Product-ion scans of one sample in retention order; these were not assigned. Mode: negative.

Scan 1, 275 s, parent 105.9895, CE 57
m/e          I(rel)
=========================
59.9964      1000
66.6267      25
71.6370      23
105.9893     117

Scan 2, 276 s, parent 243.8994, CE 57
m/e          I(rel)
=========================
61.9883      1000
89.9258      28
103.8792     10
103.9206     43
119.9243     11
151.9134     28
197.9066     155
215.9200     14
243.8996     354

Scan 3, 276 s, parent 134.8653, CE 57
m/e          I(rel)
=========================
134.0477     12
134.8340     16
134.8654     1000
134.8914     24
135.0321     9

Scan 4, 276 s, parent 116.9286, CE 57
m/e          I(rel)
=========================
73.0295      780
99.0088      59
99.9259      653
100.9257     38
116.9285     1000

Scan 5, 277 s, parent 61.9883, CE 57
m/e          I(rel)
=========================
61.9883      1000

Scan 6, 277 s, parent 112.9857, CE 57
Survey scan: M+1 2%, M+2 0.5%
m/e          I(rel)
=========================
68.9958      1000
112.9853     35

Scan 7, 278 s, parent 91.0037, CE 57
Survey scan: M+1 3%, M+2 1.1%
m/e          I(rel)
=========================
52.7702      1000

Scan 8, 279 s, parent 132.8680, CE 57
m/e          I(rel)
=========================
68.9149      8
92.0486      8
118.1091     8
132.8679     1000

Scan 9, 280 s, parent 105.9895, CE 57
m/e          I(rel)
=========================
59.9964      1000
61.9211      21
94.0056      22
105.9891     111

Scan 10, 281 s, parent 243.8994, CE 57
m/e          I(rel)
=========================
61.9883      1000
89.9260      24
103.9204     31
105.9255     14
151.9142     17
197.9066     145
215.9208     16
243.8999     351

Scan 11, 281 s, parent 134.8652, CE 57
m/e          I(rel)
=========================
63.0784      7
134.8654     1000

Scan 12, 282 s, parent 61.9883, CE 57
m/e          I(rel)
=========================
61.9883      1000

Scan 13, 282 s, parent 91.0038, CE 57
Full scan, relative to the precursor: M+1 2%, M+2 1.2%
m/e          I(rel)
=========================
64.6984      1000
75.7953      928

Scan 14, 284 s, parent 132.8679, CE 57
m/e          I(rel)
=========================
104.9039     10
109.8508     8
132.8680     1000

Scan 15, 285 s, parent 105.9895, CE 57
m/e          I(rel)
=========================
59.9964      1000
68.8140      29
91.0831      31
105.9896     92

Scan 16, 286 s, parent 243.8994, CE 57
m/e          I(rel)
=========================
61.9883      1000
89.9257      23
103.9203     34
105.9249     12
151.9143     18
197.9067     153
215.9209     23
243.8997     382

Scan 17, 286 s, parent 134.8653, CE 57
m/e          I(rel)
=========================
134.0474     16
134.8347     15
134.8654     1000
134.8906     16

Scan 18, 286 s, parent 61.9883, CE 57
m/e          I(rel)
=========================
61.9883      1000

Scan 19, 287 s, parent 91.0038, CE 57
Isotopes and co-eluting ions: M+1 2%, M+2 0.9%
m/e          I(rel)
=========================
62.1548      902
87.3488      1000

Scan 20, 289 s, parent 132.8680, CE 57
m/e          I(rel)
=========================
125.0108     8
125.8314     7
132.8679     1000

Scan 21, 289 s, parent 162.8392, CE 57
m/e          I(rel)
=========================
61.9881      139
89.9260      33
150.9874     24
162.8392     1000

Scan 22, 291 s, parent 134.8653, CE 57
m/e          I(rel)
=========================
76.9792      7
92.0252      13
101.9260     7
107.0369     7
134.8654     1000

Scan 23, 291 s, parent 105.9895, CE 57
m/e          I(rel)
=========================
54.9674      23
59.9964      1000
105.9896     128

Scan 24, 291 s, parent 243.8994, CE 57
m/e          I(rel)
=========================
61.9883      1000
89.9256      23
103.9204     41
119.9242     13
151.9136     18
197.9065     176
215.9201     33
243.9000     365

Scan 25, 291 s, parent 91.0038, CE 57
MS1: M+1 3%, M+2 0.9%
m/e          I(rel)
=========================
65.2897      1000

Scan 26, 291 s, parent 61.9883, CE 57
m/e          I(rel)
=========================
61.9883      1000

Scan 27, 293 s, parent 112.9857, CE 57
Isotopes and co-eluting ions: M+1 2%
m/e          I(rel)
=========================
68.9958      1000
112.9859     31

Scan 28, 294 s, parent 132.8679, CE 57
m/e          I(rel)
=========================
77.0924      7
132.8679     1000

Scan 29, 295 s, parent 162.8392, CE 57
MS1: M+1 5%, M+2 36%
m/e          I(rel)
=========================
61.9882      124
72.1314      22
113.2962     20
114.8674     23
162.8392     1000

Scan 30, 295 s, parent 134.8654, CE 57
m/e          I(rel)
=========================
50.0251      7
66.9143      7
118.9255     7
134.8654     1000

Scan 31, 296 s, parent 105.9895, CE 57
m/e          I(rel)
=========================
59.9964      1000
83.1519      30
88.6357      29
105.9894     146

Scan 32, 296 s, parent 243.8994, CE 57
m/e          I(rel)
=========================
61.9883      1000
69.0602      13
89.9258      29
103.9202     43
151.9136     18
197.9068     169
208.1665     11
215.9214     14
222.1411     11
243.8999     364

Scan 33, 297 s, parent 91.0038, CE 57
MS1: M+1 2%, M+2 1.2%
m/e          I(rel)
=========================
63.2647      1000
65.1773      991

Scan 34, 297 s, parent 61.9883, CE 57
m/e          I(rel)
=========================
61.9883      1000

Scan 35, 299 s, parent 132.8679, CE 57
m/e          I(rel)
=========================
132.8434     20
132.8679     1000
132.8988     10

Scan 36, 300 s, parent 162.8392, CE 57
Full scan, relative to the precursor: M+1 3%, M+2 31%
m/e          I(rel)
=========================
52.1450      17
54.0093      16
60.0949      18
61.9883      95
70.1431      24
89.3365      16
113.6102     15
117.8282     14
136.4182     15
162.8392     1000

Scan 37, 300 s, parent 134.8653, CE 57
m/e          I(rel)
=========================
134.0464     12
134.8405     16
134.8653     1000
134.8967     13
135.0306     7

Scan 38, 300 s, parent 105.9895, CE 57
m/e          I(rel)
=========================
59.9965      1000
65.1006      26
65.1563      21
79.7694      23
85.4047      26
101.5766     21
105.9895     142

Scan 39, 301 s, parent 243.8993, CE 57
m/e          I(rel)
=========================
61.9883      1000
65.0498      10
89.9256      31
103.9202     43
105.9247     18
151.9136     31
187.9545     12
197.9064     181
215.9178     18
243.8999     363

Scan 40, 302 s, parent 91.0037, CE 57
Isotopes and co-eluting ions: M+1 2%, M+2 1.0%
m/e          I(rel)
=========================
50.7169      1000

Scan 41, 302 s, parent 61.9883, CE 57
m/e          I(rel)
=========================
61.9883      1000

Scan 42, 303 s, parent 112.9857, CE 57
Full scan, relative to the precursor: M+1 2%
m/e          I(rel)
=========================
68.9958      1000
112.9856     40

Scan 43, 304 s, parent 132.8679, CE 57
m/e          I(rel)
=========================
83.9832      8
119.8935     7
132.8679     1000

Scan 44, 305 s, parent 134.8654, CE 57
m/e          I(rel)
=========================
53.0793      7
105.0350     7
134.8654     1000

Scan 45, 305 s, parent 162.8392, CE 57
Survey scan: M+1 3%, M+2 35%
m/e          I(rel)
=========================
61.9883      72
162.8393     1000

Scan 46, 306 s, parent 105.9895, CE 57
m/e          I(rel)
=========================
59.9964      1000
62.0702      30
100.0947     26
105.9895     98

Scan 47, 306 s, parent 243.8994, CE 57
m/e          I(rel)
=========================
61.9883      1000
103.9204     50
104.9016     17
105.9185     21
107.9229     14
151.9142     21
168.9169     14
197.9067     158
215.9221     18
243.9001     364

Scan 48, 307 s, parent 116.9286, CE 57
m/e          I(rel)
=========================
73.0295      1000
99.0089      105
99.9259      677
104.9021     18
116.9286     964

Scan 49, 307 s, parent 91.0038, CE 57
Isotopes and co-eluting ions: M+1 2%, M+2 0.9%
m/e          I(rel)
=========================
56.6968      982
73.4702      1000

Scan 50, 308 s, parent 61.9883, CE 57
m/e          I(rel)
=========================
61.9883      1000

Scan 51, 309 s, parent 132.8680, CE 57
m/e          I(rel)
=========================
50.9188      7
78.9142      6
80.0569      7
103.0223     6
120.0382     6
132.8679     1000

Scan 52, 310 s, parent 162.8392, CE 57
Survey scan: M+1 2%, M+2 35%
m/e          I(rel)
=========================
61.9883      67
110.0738     11
162.8392     1000

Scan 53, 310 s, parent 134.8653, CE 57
m/e          I(rel)
=========================
134.8409     20
134.8654     1000
134.8951     14

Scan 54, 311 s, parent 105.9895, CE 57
m/e          I(rel)
=========================
51.3641      33
59.9964      1000
61.8873      28
65.2084      29
76.4376      35
105.9892     140

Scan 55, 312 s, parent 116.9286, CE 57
m/e          I(rel)
=========================
73.0295      964
99.0086      95
99.9259      712
100.9258     46
116.9286     1000

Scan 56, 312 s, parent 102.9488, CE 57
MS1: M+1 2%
m/e          I(rel)
=========================
52.6345      486
54.3940      401
55.5398      410
56.3677      398
87.9256      1000
98.8674      430

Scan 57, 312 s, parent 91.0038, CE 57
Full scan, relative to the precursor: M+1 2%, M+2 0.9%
m/e          I(rel)
=========================
72.9767      901
76.5650      873
79.8053      900
80.2683      842
89.0878      1000

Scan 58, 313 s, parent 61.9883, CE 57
m/e          I(rel)
=========================
61.9883      1000

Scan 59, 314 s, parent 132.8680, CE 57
m/e          I(rel)
=========================
56.0703      6
57.9294      6
97.8649      8
132.8679     1000

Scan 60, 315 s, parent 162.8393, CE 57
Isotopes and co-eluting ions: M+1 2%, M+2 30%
m/e          I(rel)
=========================
61.9883      55
158.8382     8
162.8392     1000

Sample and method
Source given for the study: Eggerthella lenta
Acquired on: Thermo Q Exactive HF hybrid Orbitrap
This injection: sample: R_2243_TP3i_3; material: Bacterial culture supernatant; arg group: R; time: 44; strain: 2243
Dataset: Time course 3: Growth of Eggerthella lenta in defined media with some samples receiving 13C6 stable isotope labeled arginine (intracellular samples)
